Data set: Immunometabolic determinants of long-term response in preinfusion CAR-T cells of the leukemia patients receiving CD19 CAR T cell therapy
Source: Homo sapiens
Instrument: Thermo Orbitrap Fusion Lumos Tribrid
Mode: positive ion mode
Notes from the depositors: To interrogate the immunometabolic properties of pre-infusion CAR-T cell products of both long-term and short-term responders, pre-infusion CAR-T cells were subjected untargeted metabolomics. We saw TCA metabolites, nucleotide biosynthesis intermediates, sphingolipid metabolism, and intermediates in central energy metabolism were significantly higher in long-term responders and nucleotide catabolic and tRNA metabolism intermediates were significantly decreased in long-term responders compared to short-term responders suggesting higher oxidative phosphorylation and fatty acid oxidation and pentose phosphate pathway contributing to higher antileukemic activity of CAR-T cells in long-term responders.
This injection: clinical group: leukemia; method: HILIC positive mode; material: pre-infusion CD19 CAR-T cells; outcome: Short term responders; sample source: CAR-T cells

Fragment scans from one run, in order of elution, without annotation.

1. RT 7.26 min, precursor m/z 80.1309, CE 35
62.089 | 100; 61.092 | 8; 60.075 | 30; 53.039 | 24

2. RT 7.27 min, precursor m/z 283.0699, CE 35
283.070 | 100; 239.044 | 1; 152.959 | 1

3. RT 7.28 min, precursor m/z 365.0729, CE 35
283.070 | 100

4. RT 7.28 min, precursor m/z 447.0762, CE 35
365.074 | 3; 283.070 | 100

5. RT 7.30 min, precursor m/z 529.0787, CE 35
447.077 | 8; 365.074 | 11; 283.070 | 100

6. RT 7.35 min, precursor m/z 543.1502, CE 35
543.151 | 33; 283.070 | 100

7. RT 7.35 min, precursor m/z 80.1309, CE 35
62.089 | 100; 60.075 | 19; 53.039 | 18

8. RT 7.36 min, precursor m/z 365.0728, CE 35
283.070 | 100

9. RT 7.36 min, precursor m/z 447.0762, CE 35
365.074 | 3; 283.070 | 100

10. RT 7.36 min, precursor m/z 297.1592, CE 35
297.160 | 3; 239.106 | 44; 131.118 | 4; 59.060 | 100

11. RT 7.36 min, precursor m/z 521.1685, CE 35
521.169 | 9; 283.070 | 100; 261.088 | 5

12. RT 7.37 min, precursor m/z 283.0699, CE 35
283.070 | 100; 239.044 | 1; 152.959 | 1

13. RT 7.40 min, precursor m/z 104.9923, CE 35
95.049 | 17; 64.016 | 89; 58.065 | 100; 57.956 | 12

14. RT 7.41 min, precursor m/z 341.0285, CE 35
283.070 | 100; 138.092 | 2; 76.892 | 2; 73.084 | 2

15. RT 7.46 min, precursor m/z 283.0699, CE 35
283.070 | 100; 239.043 | 2; 213.763 | 1; 164.930 | 2;
157.133 | 1; 118.972 | 1; 89.059 | 1

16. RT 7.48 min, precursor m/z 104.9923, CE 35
90.926 | 17; 64.016 | 75; 59.069 | 16; 58.065 | 100

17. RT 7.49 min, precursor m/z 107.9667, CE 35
93.058 | 38; 91.054 | 100; 81.045 | 49; 79.054 | 39

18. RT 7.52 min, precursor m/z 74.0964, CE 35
74.096 | 100; 50.712 | 1

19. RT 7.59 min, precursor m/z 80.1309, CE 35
62.089 | 100; 60.075 | 23; 53.039 | 19

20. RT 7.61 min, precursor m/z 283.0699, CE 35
283.070 | 100; 218.910 | 6; 164.930 | 9; 148.081 | 5;
148.045 | 6

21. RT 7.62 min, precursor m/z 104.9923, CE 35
75.950 | 21; 64.016 | 75; 58.065 | 100

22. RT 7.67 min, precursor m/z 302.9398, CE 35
302.940 | 100; 262.092 | 23; 261.088 | 18; 105.017 | 8

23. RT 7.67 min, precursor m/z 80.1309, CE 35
62.089 | 100; 61.028 | 8; 60.075 | 31; 53.039 | 30

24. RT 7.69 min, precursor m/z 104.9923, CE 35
95.049 | 42; 64.016 | 71; 58.065 | 100

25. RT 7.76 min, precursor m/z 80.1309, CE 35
62.089 | 100; 60.075 | 18; 53.039 | 23; 51.927 | 8

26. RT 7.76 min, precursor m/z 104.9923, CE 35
95.049 | 29; 64.016 | 49; 58.065 | 100

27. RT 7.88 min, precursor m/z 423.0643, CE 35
365.106 | 100; 203.053 | 33; 185.043 | 13

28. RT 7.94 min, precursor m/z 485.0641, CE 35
365.106 | 100; 203.053 | 25; 185.043 | 11; 142.948 | 4

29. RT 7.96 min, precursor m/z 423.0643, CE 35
365.106 | 100; 203.053 | 28; 185.042 | 12

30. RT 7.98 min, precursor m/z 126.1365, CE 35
126.137 | 68; 108.045 | 91; 98.060 | 33; 80.050 | 45;
62.089 | 100; 54.042 | 29; 53.039 | 37

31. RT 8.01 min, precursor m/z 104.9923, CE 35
95.049 | 20; 77.068 | 16; 64.016 | 50; 58.065 | 100

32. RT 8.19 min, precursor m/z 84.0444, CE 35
84.044 | 100; 56.049 | 58

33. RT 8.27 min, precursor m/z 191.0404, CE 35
191.041 | 100; 177.008 | 8; 173.030 | 27; 150.014 | 12;
137.853 | 7; 120.066 | 12; 99.993 | 18; 81.045 | 7;
52.993 | 7

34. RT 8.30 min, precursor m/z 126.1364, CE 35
126.136 | 77; 108.044 | 100; 106.910 | 25; 101.945 | 26;
81.045 | 50; 80.049 | 77; 62.089 | 100; 61.092 | 40;
53.039 | 44

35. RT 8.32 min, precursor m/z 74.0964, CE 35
74.096 | 100; 56.049 | 1

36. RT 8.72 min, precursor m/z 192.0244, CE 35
192.025 | 100; 174.998 | 60; 174.014 | 79; 157.043 | 53;
97.989 | 29

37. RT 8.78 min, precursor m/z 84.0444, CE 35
84.044 | 100; 56.049 | 50

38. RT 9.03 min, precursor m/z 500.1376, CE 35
142.026 | 100

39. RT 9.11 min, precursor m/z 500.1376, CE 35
403.083 | 3; 142.027 | 100

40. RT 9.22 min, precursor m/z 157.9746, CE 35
142.050 | 31; 123.044 | 39; 116.986 | 70; 116.972 | 53;
112.076 | 69; 102.091 | 61; 98.975 | 46; 98.027 | 27;
95.086 | 57; 87.044 | 69; 79.905 | 30; 70.065 | 92;
67.054 | 40; 58.065 | 100; 52.995 | 29; 52.944 | 34

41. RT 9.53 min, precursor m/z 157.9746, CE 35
143.074 | 27; 116.986 | 38; 116.972 | 41; 112.076 | 87;
98.975 | 65; 98.060 | 37; 95.085 | 72; 87.044 | 51;
81.928 | 28; 72.044 | 61; 70.065 | 63; 67.054 | 29;
58.065 | 100; 57.935 | 28; 57.070 | 32

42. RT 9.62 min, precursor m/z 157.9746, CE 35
152.969 | 42; 138.099 | 37; 134.997 | 41; 116.986 | 76;
116.972 | 67; 113.071 | 32; 112.076 | 50; 104.946 | 31;
98.975 | 85; 95.086 | 60; 87.884 | 32; 86.060 | 44;
85.065 | 32; 81.109 | 28; 72.044 | 41; 70.065 | 69;
67.054 | 34; 58.065 | 100; 55.957 | 28

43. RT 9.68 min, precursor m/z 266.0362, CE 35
255.913 | 36; 242.962 | 32; 224.938 | 41; 182.991 | 44;
154.037 | 36; 136.062 | 100; 112.003 | 32; 70.098 | 36

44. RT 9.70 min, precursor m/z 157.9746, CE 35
134.997 | 65; 116.986 | 70; 116.972 | 99; 113.107 | 34;
112.076 | 65; 98.975 | 97; 95.085 | 99; 94.903 | 34;
87.044 | 77; 79.982 | 36; 70.065 | 91; 58.065 | 100;
57.935 | 57

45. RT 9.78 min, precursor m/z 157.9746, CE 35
152.970 | 47; 152.143 | 34; 117.117 | 35; 116.986 | 99;
116.972 | 93; 112.076 | 70; 98.975 | 96; 95.085 | 97;
87.092 | 50; 87.044 | 96; 72.044 | 56; 71.049 | 44;
70.065 | 85; 58.084 | 33; 58.065 | 100

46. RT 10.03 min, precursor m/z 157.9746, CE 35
152.969 | 33; 141.102 | 35; 136.079 | 27; 134.996 | 34;
123.894 | 31; 116.986 | 49; 116.972 | 99; 102.091 | 28;
98.975 | 100; 95.086 | 68; 87.092 | 55; 87.044 | 51;
72.044 | 49; 71.937 | 28; 70.065 | 61; 58.065 | 40;
57.935 | 42

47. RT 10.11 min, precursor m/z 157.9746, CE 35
141.102 | 45; 129.102 | 39; 116.986 | 37; 116.972 | 90;
113.071 | 40; 102.092 | 34; 98.975 | 78; 98.060 | 33;
95.086 | 55; 87.092 | 61; 87.044 | 67; 87.025 | 30;
86.060 | 39; 84.081 | 34; 81.070 | 33; 71.911 | 30;
70.065 | 67; 60.988 | 27; 58.065 | 100

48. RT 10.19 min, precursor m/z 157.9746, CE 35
143.073 | 38; 129.102 | 31; 116.986 | 78; 116.972 | 100;
113.108 | 45; 113.071 | 51; 112.076 | 70; 98.975 | 84;
98.060 | 41; 95.086 | 87; 91.054 | 30; 87.092 | 31;
87.044 | 83; 85.065 | 36; 72.044 | 79; 70.065 | 59;
69.070 | 37; 62.055 | 27; 58.091 | 27; 58.065 | 63;
57.935 | 82

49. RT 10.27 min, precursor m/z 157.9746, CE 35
152.969 | 37; 141.103 | 34; 135.049 | 25; 123.045 | 28;
116.986 | 86; 116.972 | 100; 112.076 | 49; 98.975 | 70;
98.060 | 30; 95.086 | 47; 87.092 | 39; 87.044 | 57;
84.081 | 34; 81.070 | 28; 81.053 | 27; 74.028 | 26;
70.065 | 45; 58.065 | 60; 57.935 | 56

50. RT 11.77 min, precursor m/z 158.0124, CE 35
116.986 | 49; 116.070 | 34; 113.107 | 38; 112.076 | 63;
112.058 | 38; 98.975 | 61; 98.060 | 61; 95.086 | 100;
87.044 | 64; 72.044 | 49; 70.065 | 78; 63.994 | 27;
62.084 | 28; 59.890 | 29; 58.065 | 68; 50.910 | 26

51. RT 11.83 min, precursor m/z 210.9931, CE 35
151.034 | 95; 123.117 | 100; 104.993 | 90; 67.998 | 84
